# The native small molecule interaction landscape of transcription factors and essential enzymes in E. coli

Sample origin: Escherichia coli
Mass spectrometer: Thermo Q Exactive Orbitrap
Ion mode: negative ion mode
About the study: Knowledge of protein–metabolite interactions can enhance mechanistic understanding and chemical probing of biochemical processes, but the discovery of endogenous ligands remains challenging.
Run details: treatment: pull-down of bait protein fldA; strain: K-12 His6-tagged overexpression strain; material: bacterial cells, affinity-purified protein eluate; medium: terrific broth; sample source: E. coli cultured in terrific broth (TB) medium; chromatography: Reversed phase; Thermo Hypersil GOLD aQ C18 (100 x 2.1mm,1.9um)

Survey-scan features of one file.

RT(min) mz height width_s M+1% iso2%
8.35 329.288 1.3e7 47 21 2
8.39 1073.653 8.0e5 6 61 24
8.39 1117.680 5.4e5 5 62 -
8.39 1161.705 3.4e5 6 63 -
8.39 721.444 2.6e5 6 - -
8.39 1205.731 1.8e5 5 74 -
8.41 205.159 5.8e6 5 16 -
8.41 897.549 2.0e6 6 55 18
8.41 941.575 2.0e6 6 52 18
8.41 853.523 1.9e6 5 52 16
8.41 985.601 1.6e6 6 58 19
8.41 809.497 1.4e6 5 48 -
8.41 1029.627 1.2e6 6 60 17
8.41 297.047 1.1e6 5 - -
8.41 765.470 7.3e5 6 49 -
8.41 357.283 3.4e5 29 24 -
8.41 345.283 2.6e5 38 - -
8.41 298.046 1.7e5 5 - -
8.41 343.303 1.4e5 34 - -
8.43 327.308 1.2e7 27 21 3
8.43 301.165 1.5e5 11 - -
8.43 401.327 1.4e5 53 - -
8.45 331.284 4.7e5 37 - -
8.45 955.590 2.6e5 6 61 -
8.45 999.617 2.2e5 6 - -
8.45 1043.643 1.8e5 6 - -
8.47 867.539 2.5e5 6 - -
8.47 911.565 2.4e5 6 - -
8.47 823.512 1.5e5 5 - -
8.55 387.275 1.9e6 39 26 -
8.55 219.175 1.0e6 10 17 -
8.55 615.374 1.7e5 5 - -
8.61 150.988 8.1e5 61 - -
8.61 154.946 6.1e5 40 - -
8.61 343.267 2.4e5 35 - -
8.61 467.231 1.9e5 41 - -
8.61 175.060 1.8e5 108 - -
8.61 387.239 1.4e5 51 - -
8.62 407.265 1.4e6 49 28 -
8.62 168.998 1.2e6 61 - -
8.62 465.252 9.7e5 38 29 13
8.62 329.251 6.0e5 44 - -
8.62 461.294 5.0e5 46 - -
8.62 323.153 3.8e5 5 - -
8.62 231.087 3.6e5 124 - -
8.62 401.291 1.3e5 34 - -
8.64 405.286 3.5e7 37 27 6
8.64 331.267 4.6e6 43 18 2
8.64 479.304 2.6e6 56 36 -
8.64 463.273 1.2e6 58 34 22
8.64 403.270 8.1e5 37 24 -
8.64 167.019 7.8e5 68 - -
8.64 483.262 6.5e5 50 - -
8.64 339.326 4.6e5 6 - -
8.64 391.234 4.5e5 53 24 -
8.64 169.031 3.7e5 50 - -
8.64 419.301 3.0e5 45 - -
8.64 228.965 2.9e5 78 - -
8.64 481.283 2.7e5 35 - -
8.64 449.221 2.6e5 49 - -
8.64 433.316 2.5e5 44 - -
8.64 389.272 2.0e5 61 - -
8.64 152.967 2.0e5 357 - -
8.64 463.238 1.6e5 40 - -
8.64 523.239 1.6e5 37 - -
8.66 403.306 1.7e6 56 - -
8.66 432.296 3.4e5 43 - -
8.66 327.272 3.2e5 51 - -
8.66 447.242 2.0e5 36 - -
8.66 467.285 1.7e5 48 - -
8.66 169.998 1.5e5 51 - -
8.68 419.265 2.9e5 29 - -
8.68 108.995 1.6e5 30 - -
8.70 507.477 3.3e5 9 - -
8.74 239.059 4.4e5 7 - -
8.74 226.986 3.3e5 77 - -
8.74 295.122 2.9e5 7 - -
8.74 367.197 2.6e5 12 - -
8.74 193.071 2.5e5 5 - -
8.74 321.192 2.2e5 15 - -
8.74 437.240 1.9e5 27 - -
8.74 409.244 1.4e5 36 - -
8.76 404.309 5.2e5 36 - -
8.76 333.263 1.6e5 49 - -
8.80 449.294 3.6e5 50 - -
8.80 717.569 1.9e5 67 50 -
8.82 719.486 8.8e5 5 - -
8.82 793.568 4.4e5 48 - -
8.82 693.470 4.3e5 5 - -
8.82 265.262 1.4e5 37 - -
8.82 641.572 1.4e5 50 - -
8.84 501.229 3.0e5 56 31 -
8.84 463.291 2.0e5 58 - -
8.86 697.290 3.8e6 6 40 11
8.86 477.325 6.6e5 46 37 -
8.86 443.242 2.8e5 61 - -
8.86 462.295 1.7e5 49 - -
8.86 265.034 1.6e5 22 - -
8.88 681.296 2.6e6 5 41 -
8.88 447.133 1.2e6 5 - -
8.88 901.445 5.8e5 5 - -
8.88 385.295 2.2e5 51 - -
8.88 376.260 1.7e5 30 - -
8.88 470.260 1.3e5 41 - -
8.90 291.144 1.7e5 89 - -
8.93 375.257 5.7e5 45 - -
8.93 484.264 2.0e5 46 - -
8.95 702.507 3.3e5 37 39 -
8.97 733.502 5.5e5 5 - -
8.99 379.279 2.0e5 49 - -
8.99 433.244 2.0e5 44 - -
9.01 453.270 9.6e5 56 - -
9.13 140.985 8.7e5 68 - -
9.13 250.144 2.7e5 5 - -
9.13 794.571 2.6e5 13 52 -
9.13 265.031 2.1e5 20 - -
9.15 454.272 2.8e5 38 - -
9.15 451.033 1.4e5 7 - -
9.15 369.241 1.4e5 15 - -
9.19 377.272 6.3e6 61 24 3
9.19 511.257 7.6e5 61 41 -
9.19 435.260 6.5e5 49 26 -
9.19 391.288 4.7e5 74 - -
9.19 451.543 1.4e5 7 - -
9.19 131.034 1.3e5 122 - -
9.20 265.263 1.9e5 25 - -
9.20 302.985 1.4e5 50 - -
9.20 503.226 1.3e5 51 - -
9.24 265.036 1.8e5 7 - -
9.24 439.246 1.6e5 49 - -
9.24 311.113 1.5e5 59 - -
9.24 445.240 1.5e5 63 - -
9.32 327.108 1.3e5 25 - -
9.47 533.333 1.3e5 12 - -
9.49 227.165 1.3e5 36 - -
9.57 487.210 1.5e5 32 - -
9.57 265.036 1.5e5 12 - -
9.57 521.314 1.3e5 28 - -
9.78 313.078 6.0e5 16 - -
9.78 149.008 5.3e5 9 - -
9.78 451.033 1.7e5 29 - -
9.78 301.005 1.6e5 80 - -
9.78 287.150 1.4e5 101 - -
9.78 275.150 1.3e5 12 - -
9.78 724.329 1.3e5 19 - -
9.80 1027.251 2.0e5 22 62 -
